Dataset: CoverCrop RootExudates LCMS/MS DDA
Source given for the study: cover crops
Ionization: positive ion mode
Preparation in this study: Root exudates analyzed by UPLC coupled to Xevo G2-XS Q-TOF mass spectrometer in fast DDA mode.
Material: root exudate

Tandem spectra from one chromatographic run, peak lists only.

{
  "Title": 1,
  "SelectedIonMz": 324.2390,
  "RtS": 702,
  "masses": [77.036,95.089,111.075,115.967,141.027,143.087,145.103,153.053,157.083,171.026,180.111,189.040,199.138,215.885,215.893,220.103,241.996,245.131,283.046,284.293,306.229,324.242],
  "heights": [250,316,263,276,237,237,329,408,237,421,276,263,329,237,491,250,263,237,237,1000,684,250]
}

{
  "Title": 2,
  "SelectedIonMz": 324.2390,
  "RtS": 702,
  "masses": [81.072,83.093,109.105,111.081,123.112,123.121,125.062,127.077,135.122,137.132,163.139,182.105,200.060,205.199,226.073,232.129,242.834,254.187,284.293,284.306,288.172,324.234],
  "heights": [370,933,434,305,338,289,933,386,434,370,868,595,418,418,643,675,370,321,1000,720,515,305]
}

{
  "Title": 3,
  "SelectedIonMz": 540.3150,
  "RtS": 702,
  "masses": [89.066,117.092,125.131,133.087,159.142,193.084,237.123,247.241,264.206,284.302,327.193,327.211,328.245,340.205,346.377,395.120,416.317,431.285,441.807,444.200,467.792,477.269],
  "heights": [721,480,480,1000,680,420,460,420,520,500,800,781,740,641,600,981,620,660,721,500,420,560]
}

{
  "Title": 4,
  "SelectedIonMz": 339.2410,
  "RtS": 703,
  "masses": [81.073,93.038,121.107,149.058,191.121,219.172,225.148,228.143,228.241,235.138,239.158,249.165,252.149,252.175,254.124,268.126,269.271,281.059,298.313,308.240,322.265,339.244],
  "heights": [338,1000,574,353,485,427,338,485,456,588,662,588,456,588,721,323,485,485,647,353,397,709]
}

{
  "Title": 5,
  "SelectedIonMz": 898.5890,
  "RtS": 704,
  "masses": [116.082,145.118,223.885,393.846,510.722,512.826,590.120,640.148,651.699,654.243,669.460,681.253,685.080,814.223,864.305,882.006,898.576,898.601],
  "heights": [71,75,83,79,71,257,83,114,71,134,75,87,71,237,126,91,1000,407]
}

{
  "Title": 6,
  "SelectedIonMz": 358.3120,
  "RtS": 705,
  "masses": [95.090,107.087,125.066,133.109,158.102,165.076,176.147,188.057,188.921,245.198,247.127,256.178,257.137,267.219,269.127,271.155,273.975,281.191,318.280,340.208,341.241,358.308],
  "heights": [245,266,245,255,213,223,308,511,266,255,223,213,915,277,213,266,223,213,277,319,1000,213]
}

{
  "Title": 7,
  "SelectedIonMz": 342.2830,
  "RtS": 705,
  "masses": [109.107,142.074,144.086,171.122,172.094,176.153,188.134,189.054,233.132,243.125,244.170,252.988,272.206,281.170,297.117,298.103,301.078,301.216,306.229,324.238,335.940,342.280],
  "heights": [109,149,100,84,229,100,100,112,112,165,100,109,100,181,92,100,547,100,92,96,92,1000]
}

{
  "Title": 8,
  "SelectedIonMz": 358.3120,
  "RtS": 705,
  "masses": [62.981,83.096,133.103,137.096,155.106,161.042,172.072,188.862,201.078,215.073,215.153,217.091,221.093,230.111,234.227,295.896,317.239,317.294,318.179,319.076,326.204,358.316],
  "heights": [290,839,323,290,323,1000,290,580,419,339,306,290,339,323,629,468,387,306,451,983,323,774]
}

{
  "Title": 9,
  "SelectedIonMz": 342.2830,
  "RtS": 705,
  "masses": [67.057,105.074,135.123,159.011,162.085,171.081,175.139,188.986,189.096,200.094,204.182,205.129,221.196,245.134,257.138,261.129,301.063,301.084,315.271,319.952,325.268,342.283],
  "heights": [146,110,125,188,131,110,104,104,131,110,125,125,104,115,125,110,104,434,104,136,115,1000]
}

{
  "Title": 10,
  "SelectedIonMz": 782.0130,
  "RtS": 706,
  "masses": [101.061,151.092,158.090,280.153,281.223,451.324,458.935,460.119,472.003,472.817,498.020,549.367,577.501,619.891,657.049,679.367,723.491,734.779,762.829,782.022],
  "heights": [62,233,53,59,62,74,68,83,62,53,56,65,59,59,62,59,86,209,71,1000]
}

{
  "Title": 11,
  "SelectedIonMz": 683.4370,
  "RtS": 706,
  "masses": [89.059,133.091,146.121,266.176,268.136,275.100,365.263,401.252,406.327,424.932,531.157,570.365,586.482,602.917,617.429,628.871,636.410,656.426,664.776,667.743,668.589,683.427],
  "heights": [208,198,198,287,267,257,198,257,198,238,238,297,228,297,317,297,218,198,1000,238,198,416]
}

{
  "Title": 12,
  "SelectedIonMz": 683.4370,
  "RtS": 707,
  "masses": [103.071,210.901,259.169,264.178,289.695,334.958,357.718,379.232,396.761,406.341,413.267,435.191,494.296,501.847,541.272,549.139,571.857,585.363,623.246,643.416,656.090,679.440],
  "heights": [468,425,425,425,936,511,447,425,1000,532,532,744,574,553,447,532,489,489,532,532,660,447]
}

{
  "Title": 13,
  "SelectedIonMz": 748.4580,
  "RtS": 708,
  "masses": [83.084,222.185,238.859,241.860,312.822,411.133,432.876,461.109,479.213,502.340,559.978,567.473,623.531,669.463,675.445,683.819,691.617,705.922,708.141,715.394,748.467],
  "heights": [53,58,58,64,70,58,58,58,146,55,149,199,64,61,55,55,76,73,53,58,1000]
}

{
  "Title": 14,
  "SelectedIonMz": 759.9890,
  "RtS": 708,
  "masses": [107.960,184.060,184.077,213.110,342.930,389.188,406.308,454.272,475.299,478.164,494.178,531.350,624.726,653.095,708.952,714.430,718.981,719.271,741.379,743.455],
  "heights": [110,128,1000,122,134,122,110,110,146,122,140,146,183,293,153,153,159,122,183,146]
}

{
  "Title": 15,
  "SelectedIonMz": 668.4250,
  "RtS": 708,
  "masses": [193.128,203.165,229.018,230.161,266.179,282.067,296.068,335.211,339.216,386.293,389.307,480.360,554.956,562.838,568.444,569.361,586.949,593.340,601.284,623.222,625.455,626.919],
  "heights": [442,385,827,1000,385,404,385,539,385,635,577,711,635,404,423,481,404,404,385,442,519,404]
}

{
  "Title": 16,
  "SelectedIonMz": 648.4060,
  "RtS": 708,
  "masses": [109.031,162.076,184.074,226.167,227.107,266.180,291.956,304.110,309.092,319.186,329.686,369.197,387.001,461.316,541.343,551.458,564.407,584.293,604.393,608.250,613.434,637.241],
  "heights": [485,391,485,485,375,469,328,328,328,344,281,610,1000,406,1000,312,297,547,406,312,312,391]
}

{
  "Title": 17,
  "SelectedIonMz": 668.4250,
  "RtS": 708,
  "masses": [117.088,179.121,186.124,213.103,220.117,222.155,237.155,259.179,273.035,293.038,343.118,395.236,417.163,464.027,487.099,488.340,594.441,600.287,608.875,615.404,628.019,639.960],
  "heights": [375,431,542,375,292,361,319,1000,333,333,333,486,472,417,417,597,375,361,333,389,319,361]
}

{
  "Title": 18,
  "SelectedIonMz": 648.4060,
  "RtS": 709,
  "masses": [221.117,246.886,307.194,321.238,323.875,356.188,366.891,371.195,376.950,379.183,505.250,514.899,561.302,566.996,576.382,580.882,588.284,603.220,604.415,607.421,648.399],
  "heights": [837,816,408,428,367,1000,428,388,367,367,428,551,428,408,367,551,367,816,388,428,408]
}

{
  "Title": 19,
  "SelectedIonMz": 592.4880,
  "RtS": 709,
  "masses": [192.852,243.860,260.221,265.175,306.020,331.175,363.157,385.374,391.263,416.194,448.242,458.203,460.203,490.150,535.055,545.404,564.333,566.365,575.282,583.744],
  "heights": [546,819,637,606,606,576,728,849,1000,940,697,606,606,606,606,637,606,667,546,606]
}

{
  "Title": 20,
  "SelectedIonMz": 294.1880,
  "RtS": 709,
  "masses": [59.991,77.042,91.053,95.079,105.072,121.068,131.066,140.070,155.002,156.050,157.110,167.079,180.867,193.090,208.113,210.106,211.150,223.096,224.153,251.171,253.195,265.174],
  "heights": [508,426,394,344,688,623,459,410,361,377,1000,476,361,541,394,426,361,410,394,803,394,394]
}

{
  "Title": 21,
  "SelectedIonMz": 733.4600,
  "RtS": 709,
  "masses": [232.897,294.063,309.219,591.134,596.296,600.356,676.757,677.402,686.448,690.765,700.933,706.396,706.448,708.909,715.483,716.253,733.457],
  "heights": [57,57,45,45,52,64,64,52,43,71,73,43,78,59,92,102,1000]
}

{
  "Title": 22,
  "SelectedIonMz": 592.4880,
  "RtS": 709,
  "masses": [100.118,140.068,215.060,235.997,242.957,261.032,269.859,292.909,321.197,329.766,368.292,400.044,423.273,440.291,463.288,508.347,531.782,551.345,569.325,570.335,574.312,575.416],
  "heights": [388,714,1000,408,918,877,571,510,490,469,490,367,428,490,490,388,796,510,490,428,408,408]
}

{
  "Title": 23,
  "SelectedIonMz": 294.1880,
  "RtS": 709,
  "masses": [82.070,89.022,105.071,107.051,133.071,155.088,159.077,161.131,165.043,168.091,171.112,189.003,195.041,202.067,220.132,223.140,224.146,225.162,226.128,251.172,252.181,267.125],
  "heights": [309,412,1000,309,412,662,382,574,780,294,294,397,632,353,353,353,632,735,530,368,309,309]
}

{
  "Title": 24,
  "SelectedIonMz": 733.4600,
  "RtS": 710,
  "masses": [101.099,145.135,184.072,200.138,213.229,237.116,263.174,288.198,371.175,394.128,459.282,500.516,546.340,577.466,588.966,611.015,652.747,652.862,670.465,671.440,692.899,698.092],
  "heights": [449,429,510,490,572,469,388,367,449,429,429,388,469,490,449,367,388,612,408,878,408,1000]
}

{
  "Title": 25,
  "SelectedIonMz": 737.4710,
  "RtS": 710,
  "masses": [103.074,203.178,227.120,244.146,245.070,257.259,383.242,385.208,457.217,505.243,523.198,552.484,558.941,561.267,688.953,697.109,711.849,718.759,737.471],
  "heights": [58,58,52,108,52,76,52,61,81,70,52,67,52,58,96,55,90,70,1000]
}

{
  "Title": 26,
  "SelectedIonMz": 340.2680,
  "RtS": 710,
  "masses": [126.969,148.076,150.137,151.073,180.043,181.109,206.101,216.137,226.164,241.181,244.133,249.148,266.021,272.205,285.169,297.228,301.073,301.083,322.262,323.237,324.189,340.271],
  "heights": [419,435,355,468,484,371,419,1000,435,387,403,339,339,339,435,339,627,435,548,419,403,387]
}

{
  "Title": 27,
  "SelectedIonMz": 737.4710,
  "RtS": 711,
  "masses": [101.097,217.132,220.149,367.187,383.232,405.465,411.197,441.195,486.733,536.761,586.338,594.937,692.520,730.614],
  "heights": [788,576,818,758,848,606,727,606,606,576,1000,637,697,788]
}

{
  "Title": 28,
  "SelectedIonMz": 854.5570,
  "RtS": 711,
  "masses": [89.060,177.122,305.977,432.115,494.007,498.987,565.858,571.409,582.037,597.589,603.312,619.840,665.452,690.354,774.958,787.969,797.433,813.967,814.975,854.557],
  "heights": [49,59,78,49,108,49,57,65,113,156,67,49,81,76,57,97,84,67,54,1000]
}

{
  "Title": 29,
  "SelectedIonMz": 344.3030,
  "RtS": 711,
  "masses": [107.081,116.054,123.116,149.128,157.103,159.118,163.151,177.110,177.162,186.108,203.088,206.165,239.187,246.129,248.011,262.212,273.166,281.133,303.178,309.249,327.279,344.298],
  "heights": [78,89,89,70,89,89,156,78,89,93,74,100,108,152,70,215,174,85,89,89,89,1000]
}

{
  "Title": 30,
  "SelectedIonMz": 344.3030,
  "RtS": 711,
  "masses": [109.108,119.086,127.095,131.092,138.099,146.106,162.090,163.948,169.105,172.077,187.082,193.100,202.151,215.151,233.098,242.134,259.959,261.146,267.878,303.080,314.990,344.299],
  "heights": [141,136,159,136,89,117,94,94,230,94,98,94,89,103,98,183,131,98,94,94,141,1000]
}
